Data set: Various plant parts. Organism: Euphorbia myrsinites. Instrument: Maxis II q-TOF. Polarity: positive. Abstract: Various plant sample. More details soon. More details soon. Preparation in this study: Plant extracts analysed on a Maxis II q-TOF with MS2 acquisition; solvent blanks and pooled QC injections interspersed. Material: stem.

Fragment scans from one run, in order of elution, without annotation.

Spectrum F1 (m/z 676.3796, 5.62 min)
88.0749, 10000
588.2503, 1642
295.1714, 1143
124.0388, 689
566.2739, 682
89.0789, 569
589.2579, 414
267.1736, 398
418.1950, 398
146.0246, 390
195.1179, 349
253.1486, 283
296.1773, 280
237.1739, 278

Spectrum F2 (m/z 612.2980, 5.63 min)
551.2589, 10000
293.1521, 3430
552.2620, 3072
263.1404, 2867
265.1559, 2701
295.1605, 2673
294.1571, 2477
264.1497, 1981
266.1616, 1648
267.1660, 1550
251.1413, 1444
235.1517, 1143
296.1611, 947
173.0969, 855

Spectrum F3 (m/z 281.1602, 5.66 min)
263.1422, 10000
223.1148, 5420
221.1311, 3511
253.1559, 3511
163.0739, 3250
225.1264, 2961
239.1510, 2687
235.1417, 2534
145.0674, 2367
211.1110, 2121
219.1208, 2015
131.0925, 1817
195.1156, 1817
183.1159, 1602

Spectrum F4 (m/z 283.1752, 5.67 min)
223.1513, 10000
165.0761, 8323
119.0853, 7067
255.1653, 5916
265.1545, 5916
197.1323, 4817
222.1335, 4712
225.1280, 4712
79.0537, 4660
213.1589, 4502
264.1462, 4397
146.1612, 4084
156.1088, 3926
266.1647, 3821

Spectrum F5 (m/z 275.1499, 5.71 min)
257.1314, 10000
233.1399, 9300
232.1280, 7343
234.1347, 6014
260.2048, 5105
273.1200, 5105
247.1241, 4336
89.0648, 4267
243.1122, 4057
260.1215, 4057
105.0359, 3707
183.1077, 3426
258.1439, 3426
183.0808, 3288

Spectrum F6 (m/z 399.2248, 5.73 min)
311.1650, 10000
281.1556, 4678
223.1136, 4026
283.1697, 3926
235.1515, 2410
263.1427, 2140
312.1665, 2043
265.1606, 1798
253.1596, 1593
237.1651, 1572
223.1500, 1469
145.0658, 1163
329.1754, 1014
251.1446, 969

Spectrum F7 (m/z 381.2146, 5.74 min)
263.1445, 10000
293.1548, 9673
235.1492, 3225
265.1593, 3008
251.1443, 2384
264.1466, 1906
294.1570, 1863
223.1489, 1089
221.1339, 1089
248.1203, 1071
311.1645, 853
281.1541, 837
247.1491, 812
275.1439, 773

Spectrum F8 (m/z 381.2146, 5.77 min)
293.1551, 10000
263.1450, 9956
235.1502, 3213
265.1591, 2903
251.1441, 2505
264.1488, 2286
294.1579, 2150
221.1339, 1171
248.1208, 1038
223.1486, 939
311.1666, 930
281.1547, 807
275.1432, 797
247.1498, 742

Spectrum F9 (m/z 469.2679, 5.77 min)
293.1557, 10000
263.1454, 7222
381.2069, 3989
265.1600, 2939
251.1453, 2157
294.1605, 2095
247.1496, 1957
275.1452, 1880
281.1553, 1573
311.1662, 1466
264.1483, 1416
351.1962, 1282
382.2102, 1145
233.1340, 1061

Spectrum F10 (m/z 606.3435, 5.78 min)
293.1589, 10000
263.1469, 4978
265.1621, 4800
381.2098, 4028
311.1674, 3574
353.1783, 2996
441.2304, 2122
294.1599, 2095
529.2834, 1881
251.1460, 1792
283.1720, 1505
235.1510, 1498
223.1506, 1083
275.1453, 1057

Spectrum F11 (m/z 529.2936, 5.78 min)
293.1567, 10000
265.1617, 6475
263.1461, 4753
311.1670, 4729
283.1720, 4417
381.2083, 3474
173.0981, 3142
251.1454, 2732
223.1506, 2286
294.1594, 2186
281.1564, 2173
441.2287, 1803
223.1146, 1735
221.1349, 1631

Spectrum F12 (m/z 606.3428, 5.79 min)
293.1590, 10000
263.1468, 4927
265.1624, 4719
381.2098, 3994
311.1676, 3550
353.1782, 2876
441.2307, 2065
529.2831, 1986
294.1600, 1971
251.1460, 1744
283.1717, 1470
235.1510, 1461
223.1508, 1072
281.1564, 1049

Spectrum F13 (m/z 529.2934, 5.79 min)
293.1570, 10000
265.1620, 6104
263.1462, 4888
311.1671, 4482
283.1724, 4353
381.2086, 3398
173.0986, 2759
251.1460, 2600
294.1599, 2184
223.1510, 2061
281.1563, 2042
441.2288, 1686
235.1504, 1605
223.1144, 1504

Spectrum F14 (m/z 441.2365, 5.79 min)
293.1561, 10000
263.1454, 4983
265.1612, 4788
353.1763, 2725
311.1661, 2322
251.1451, 2316
294.1583, 2205
173.0983, 1833
235.1502, 1614
223.1501, 1392
247.1499, 1368
381.2065, 1340
221.1351, 1328
275.1451, 1307

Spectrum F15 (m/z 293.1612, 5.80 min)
219.1187, 10000
263.1458, 9212
265.1607, 5177
251.1461, 5076
275.1444, 4558
247.1504, 3828
248.1227, 3081
223.1487, 2562
233.1334, 2375
221.1334, 2213
249.1281, 2176
220.1258, 2102
237.1290, 1949
235.1505, 1780

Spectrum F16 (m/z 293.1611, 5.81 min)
219.1179, 10000
263.1441, 7957
265.1603, 4341
251.1432, 4162
275.1445, 3759
247.1502, 3280
223.1491, 2591
248.1198, 2586
220.1243, 2578
221.1356, 2567
264.1470, 1876
205.1026, 1427
237.1294, 1416
235.1144, 1406

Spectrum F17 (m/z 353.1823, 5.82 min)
293.1547, 10000
263.1442, 7271
235.1489, 4863
265.1587, 4731
251.1446, 3557
294.1586, 2598
221.1342, 2588
264.1491, 1772
247.1497, 1575
223.1510, 1516
311.1664, 1379
131.0861, 1201
181.1030, 1137
248.1212, 938

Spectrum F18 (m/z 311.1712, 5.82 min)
281.1535, 10000
145.0656, 5526
131.0866, 5501
295.1698, 4571
293.1572, 3850
225.1289, 3415
253.1607, 3272
239.1458, 3238
267.1749, 3012
265.1604, 2777
185.0963, 2677
183.1190, 2479
123.0809, 2396
157.1021, 2271

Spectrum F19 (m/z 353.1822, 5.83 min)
293.1552, 10000
263.1451, 8838
265.1601, 5166
235.1504, 4910
251.1430, 4058
294.1577, 3096
221.1337, 1886
264.1476, 1759
225.1283, 1591
223.1492, 1515
311.1642, 1511
247.1541, 1284
193.1023, 1222
248.1197, 1155

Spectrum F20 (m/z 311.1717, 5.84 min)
281.1537, 10000
295.1709, 4921
145.0654, 4844
131.0855, 4472
293.1544, 4157
267.1774, 3570
157.1026, 3462
251.1447, 3371
223.1130, 3365
211.1143, 3312
123.0801, 2843
265.1587, 2829
209.1320, 2806
181.0948, 2741

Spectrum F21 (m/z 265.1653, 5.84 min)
223.1487, 10000
221.1343, 4643
222.1453, 2840
247.1464, 2504
237.1645, 2243
207.1162, 2210
181.1003, 1482
224.1532, 1235
179.0943, 1132
235.1472, 1118
180.0961, 974
195.1179, 899
205.0993, 858
183.1143, 844

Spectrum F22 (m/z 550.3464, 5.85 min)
297.1838, 10000
269.1906, 6011
279.1741, 5215
251.1795, 4937
209.1334, 4409
161.1346, 4250
315.1954, 3914
385.2367, 2512
227.1449, 1930
298.1862, 1486
280.1764, 1427
173.0975, 1403
533.3077, 1277
225.1302, 1218

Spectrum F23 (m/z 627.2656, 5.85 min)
460.2382, 10000
296.1782, 9043
284.1715, 8175
311.1727, 7391
251.1751, 6349
197.0948, 6260
196.1221, 5997
376.2154, 5913
581.3800, 5913
618.3881, 5913
141.0731, 5650
313.1783, 5303
225.1128, 5218
99.0444, 5129

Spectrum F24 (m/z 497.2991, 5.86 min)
313.1796, 10000
295.1695, 3961
314.1847, 2161
267.1751, 2023
149.0977, 1011
296.1715, 902
251.1423, 887
331.1887, 854
285.1853, 785
277.1591, 783
193.0861, 749
107.0480, 597
225.1282, 564
207.1168, 491

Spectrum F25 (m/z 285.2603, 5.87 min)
138.0919, 10000
156.1031, 8740
139.0918, 1015
110.0965, 777
157.1060, 598
111.0980, 558
269.2467, 508
174.1089, 401
173.0354, 339
71.0841, 286
268.2391, 254
285.2601, 246
110.0591, 240
85.1044, 235

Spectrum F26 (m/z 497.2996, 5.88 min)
313.1812, 10000
295.1693, 4155
314.1820, 1983
267.1754, 1565
149.0969, 1237
277.1603, 1049
107.0492, 938
251.1456, 854
331.1894, 843
249.1643, 819
207.1190, 812
296.1716, 794
285.1859, 771
225.1270, 769

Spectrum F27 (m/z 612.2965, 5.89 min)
551.2592, 10000
552.2617, 3212
293.1520, 2151
263.1423, 1951
523.2217, 1084
491.2394, 1018
265.1573, 1003
553.2656, 890
294.1578, 801
311.1611, 707
251.1430, 695
281.1577, 653
173.0977, 616
235.1468, 588

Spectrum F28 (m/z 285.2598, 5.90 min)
138.0914, 10000
156.1024, 9927
139.0940, 1140
157.1063, 1130
174.1147, 680
268.2295, 544
173.0384, 497
97.1013, 445
128.1110, 392
95.0844, 366
221.0748, 366
163.1537, 361
181.0827, 356
112.0837, 350

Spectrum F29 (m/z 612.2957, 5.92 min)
551.2592, 10000
552.2636, 3370
293.1542, 2805
263.1442, 2725
491.2398, 1182
265.1606, 1177
523.2231, 906
375.1559, 723
247.1467, 558
553.2667, 554
311.1631, 537
221.1342, 518
173.0978, 510
235.1474, 499

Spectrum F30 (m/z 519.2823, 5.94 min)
353.1737, 10000
354.1747, 2073
335.1563, 681
295.1685, 585
353.2289, 454
355.1807, 347
313.1791, 326
267.1750, 207
